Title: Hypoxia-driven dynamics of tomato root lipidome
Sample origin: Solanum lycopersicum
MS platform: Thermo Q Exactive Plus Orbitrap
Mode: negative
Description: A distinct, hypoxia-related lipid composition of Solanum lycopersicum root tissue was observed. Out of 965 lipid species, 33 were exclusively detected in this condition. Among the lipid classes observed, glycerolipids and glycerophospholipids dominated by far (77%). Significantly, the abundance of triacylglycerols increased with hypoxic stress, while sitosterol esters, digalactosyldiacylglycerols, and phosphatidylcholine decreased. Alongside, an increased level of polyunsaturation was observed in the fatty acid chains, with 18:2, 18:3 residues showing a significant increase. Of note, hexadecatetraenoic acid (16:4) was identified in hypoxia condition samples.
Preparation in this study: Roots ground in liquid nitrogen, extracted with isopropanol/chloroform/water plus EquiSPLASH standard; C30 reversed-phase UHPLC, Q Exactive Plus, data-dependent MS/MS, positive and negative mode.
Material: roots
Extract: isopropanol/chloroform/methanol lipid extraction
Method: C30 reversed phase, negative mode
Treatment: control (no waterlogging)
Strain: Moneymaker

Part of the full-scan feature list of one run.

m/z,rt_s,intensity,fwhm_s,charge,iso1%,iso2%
567.3823,925,3.5e5,10,1,44,31
702.5086,925,3.2e5,11,1,46,13
951.5135,925,1.5e5,11,1,71,46
157.9000,925,9.8e4,32,-,-,-
135.8936,925,7.9e4,23,-,-,-
954.6599,927,3.8e5,10,1,63,24
766.5397,927,1.7e5,10,1,40,-
937.6111,927,1.2e5,11,1,47,-
761.5341,928,3.3e5,11,1,44,15
146.9224,928,2.3e5,39,-,-,-
582.5106,928,1.7e5,10,1,32,-
303.8986,928,8.5e4,11,-,-,-
113.0230,930,2.3e5,11,-,-,-
927.6570,930,1.5e5,10,1,47,16
913.5352,930,1.1e5,11,1,77,-
754.5397,932,6.7e5,11,1,47,15
411.3846,932,5.7e5,11,1,26,5
653.4730,932,9.2e4,13,1,53,-
867.5454,933,1.7e5,10,1,50,-
112.9449,933,1.5e5,11,-,-,-
523.3560,933,1.2e5,11,1,43,32
112.9978,933,1.1e5,29,-,-,-
112.9802,935,1.7e5,19,-,-,-
842.5919,937,2.7e5,13,1,56,15
113.0239,937,1.3e5,6,-,-,-
601.3435,940,4.3e5,13,1,46,67
787.5501,941,1.1e5,13,-,-,-
788.5515,941,8.7e4,13,-,-,-
844.6551,941,8.0e4,8,-,-,-
963.6264,943,4.4e5,13,1,60,24
499.3732,943,4.0e5,15,1,33,-
825.5740,943,2.9e5,11,1,49,17
545.3785,943,1.0e5,13,1,31,-
843.6509,943,9.0e4,11,-,-,-
112.9976,945,9.4e4,16,-,-,-
101.9400,946,1.1e5,32,-,-,-
190.8876,948,1.6e5,31,-,-,-
133.9223,949,5.3e5,8,-,-,-
158.9813,949,8.1e4,15,-,-,-
113.9249,951,7.0e5,14,-,-,-
627.4567,951,1.7e5,13,1,60,-
261.9142,951,8.0e4,32,-,-,-
341.8573,953,1.4e5,31,-,-,-
644.1804,953,9.2e4,29,1,45,-
112.9802,954,2.2e5,39,-,-,-
224.8798,954,1.8e5,34,-,-,-
659.4253,954,1.2e5,14,1,40,-
160.9900,954,9.5e4,29,-,-,-
115.9150,954,9.2e4,21,-,-,-
216.8792,956,2.4e5,32,-,-,-
160.9783,956,1.8e5,32,-,-,-
989.6423,956,1.8e5,11,1,54,19
173.9253,956,1.2e5,55,-,-,-
812.5446,956,1.0e5,14,1,48,-
164.8946,956,9.3e4,27,-,-,-
160.9174,957,2.1e5,31,-,-,-
690.5082,957,1.6e5,10,-,-,-
342.8550,957,1.5e5,31,-,-,-
159.8929,957,1.1e5,34,-,-,-
184.8890,957,1.0e5,31,-,-,-
407.1689,957,1.0e5,27,-,-,-
158.9809,957,9.4e4,13,-,-,-
749.5341,959,4.2e5,13,1,46,-
226.9781,959,2.7e5,27,-,-,-
134.9206,959,1.7e5,31,-,-,-
222.8778,961,4.3e5,32,-,-,-
113.0231,961,2.8e5,19,-,-,-
259.9007,961,2.3e5,23,-,-,-
643.1787,961,1.9e5,27,-,-,-
336.8557,961,1.6e5,24,-,-,-
118.9351,961,1.5e5,31,-,-,-
201.8584,961,1.2e5,24,-,-,-
335.8562,961,8.9e4,24,-,-,-
113.9249,962,7.6e5,18,-,-,-
133.9224,962,6.7e5,16,-,-,-
189.9204,962,5.2e5,32,-,-,-
101.9323,962,4.8e5,31,-,-,-
130.9278,962,2.9e5,31,-,-,-
199.8504,962,2.1e5,24,-,-,-
303.8985,962,1.8e5,26,-,-,-
162.8924,962,1.7e5,32,-,-,-
221.8784,962,1.7e5,31,-,-,-
188.8870,962,1.2e5,31,-,-,-
333.8560,962,1.2e5,23,-,-,-
158.9814,962,1.2e5,11,-,-,-
101.9227,962,1.1e5,31,-,-,-
159.0390,962,9.6e4,23,-,-,-
112.9976,962,8.2e4,11,-,-,-
176.9124,962,7.9e4,21,-,-,-
134.8934,964,6.3e5,24,-,-,-
200.8583,964,5.6e5,23,-,-,-
142.9278,964,5.2e5,29,-,-,-
114.9327,964,5.1e5,31,-,-,-
220.8771,964,2.9e5,32,-,-,-
219.8782,964,2.8e5,31,-,-,-
131.9144,964,2.1e5,32,1,13,-
218.8775,964,1.6e5,29,-,-,-
213.9102,964,1.5e5,31,-,-,-
102.9305,964,1.5e5,27,-,-,-
599.4255,964,1.5e5,11,1,39,-
334.8548,964,1.2e5,24,-,-,-
157.9000,964,1.1e5,27,-,-,-
256.9063,964,1.1e5,24,-,-,-
613.4413,964,1.1e5,15,1,46,-
641.4948,964,9.7e4,8,-,-,-
115.9155,964,9.4e4,26,-,-,-
210.9159,964,9.0e4,29,-,-,-
160.9344,964,9.0e4,29,-,-,-
135.8936,964,8.3e4,23,-,-,-
145.9301,966,3.9e5,31,-,-,-
136.8904,966,2.0e5,26,-,-,-
128.9273,966,1.2e5,19,-,-,-
330.8570,966,1.2e5,24,-,-,-
187.8881,966,1.1e5,34,-,-,-
112.9454,967,1.8e5,10,-,-,-
115.8785,967,8.6e4,31,-,-,-
192.8897,967,8.6e4,34,-,-,-
158.9091,967,8.3e4,36,-,-,-
792.5764,969,3.9e5,11,1,52,13
625.4411,969,1.6e5,10,1,47,-
807.5506,969,1.1e5,8,1,56,-
754.5396,970,2.1e5,11,1,46,-
629.5001,970,1.5e5,11,1,40,-
146.9223,972,2.4e5,47,-,-,-
951.6264,972,1.1e5,11,1,75,-
756.5544,972,1.0e5,11,1,47,-
127.0388,972,9.7e4,141,-,-,-
551.1989,974,1.1e5,52,-,-,-
775.5500,974,8.6e4,13,1,51,-
239.0595,975,1.1e5,13,-,-,-
871.6207,975,1.0e5,24,1,61,-
165.0400,975,8.8e4,13,-,-,-
112.9806,977,1.7e5,45,-,-,-
113.0238,977,1.2e5,13,-,-,-
856.6077,979,3.3e5,15,1,55,15
521.4364,980,7.8e5,13,1,39,8
813.5740,980,5.5e5,13,1,54,10
145.0495,980,4.6e5,377,-,-,-
989.6421,980,4.2e5,10,1,50,18
581.5264,980,1.4e5,13,1,50,-
870.6227,980,9.4e4,15,-,-,-
584.5260,980,8.8e4,13,1,52,-
112.9458,982,1.6e5,18,-,-,-
112.9804,983,1.8e5,31,-,-,-
807.5147,985,1.2e5,16,-,-,-
719.5142,988,8.3e5,11,1,46,13
599.4255,988,5.9e5,13,1,44,7
645.4309,988,1.4e5,10,1,42,-
127.0387,988,9.6e4,11,-,-,-
593.4942,990,2.5e5,10,1,52,-
977.6419,990,1.1e5,13,1,62,-
158.9689,990,1.1e5,10,-,-,-
158.9811,990,1.0e5,11,-,-,-
115.9231,990,8.6e4,24,-,-,-
133.9224,991,6.6e5,10,-,-,-
705.5126,991,1.6e5,10,1,46,-
839.5898,991,1.3e5,8,1,45,-
342.8550,993,3.1e5,19,-,-,-
341.8574,993,2.6e5,18,-,-,-
661.5056,993,1.2e5,8,1,37,-
158.9087,993,1.1e5,29,-,-,-
159.0390,993,1.1e5,19,-,-,-
198.8637,993,1.0e5,18,-,-,-
294.9504,993,8.9e4,16,-,-,-
565.4626,993,8.6e4,11,-,-,-
114.9327,995,5.7e5,60,-,-,-
248.9604,995,1.9e5,18,-,-,-
261.9142,995,1.5e5,21,-,-,-
115.9595,995,1.0e5,23,-,-,-
343.8523,995,1.0e5,18,-,-,-
332.8267,995,8.8e4,19,-,-,-
116.9236,995,8.4e4,14,-,-,-
844.6076,996,1.7e5,14,1,54,-
158.9815,996,1.3e5,26,-,-,-
667.4882,996,1.1e5,19,1,47,-
115.9235,996,1.0e5,40,-,-,-
340.8596,996,1.0e5,19,-,-,-
779.6046,996,9.5e4,18,1,45,-
113.9249,998,8.3e5,18,-,-,-
200.8582,998,8.1e5,18,-,-,-
101.9323,998,5.9e5,18,-,-,-
259.9007,998,3.4e5,19,-,-,-
130.9277,998,3.1e5,48,-,-,-
147.9201,998,2.0e5,374,-,-,-
256.9063,998,1.8e5,18,-,-,-
679.4965,998,1.1e5,8,1,43,-
260.8991,998,9.9e4,18,-,-,-
133.9223,999,6.6e5,23,-,-,-
100.9245,999,4.9e5,26,-,-,-
814.6058,999,1.4e5,11,1,58,-
158.9676,999,1.2e5,27,-,-,-
115.9150,999,1.0e5,26,-,-,-
158.9109,999,8.9e4,11,-,-,-
115.8799,999,8.6e4,11,-,-,-
115.9606,999,8.4e4,11,-,-,-
749.5340,1003,2.9e5,11,1,50,17
226.9781,1003,2.7e5,16,-,-,-
113.0231,1003,2.7e5,19,-,-,-
112.9805,1003,2.0e5,26,-,-,-
112.9977,1003,9.2e4,39,-,-,-
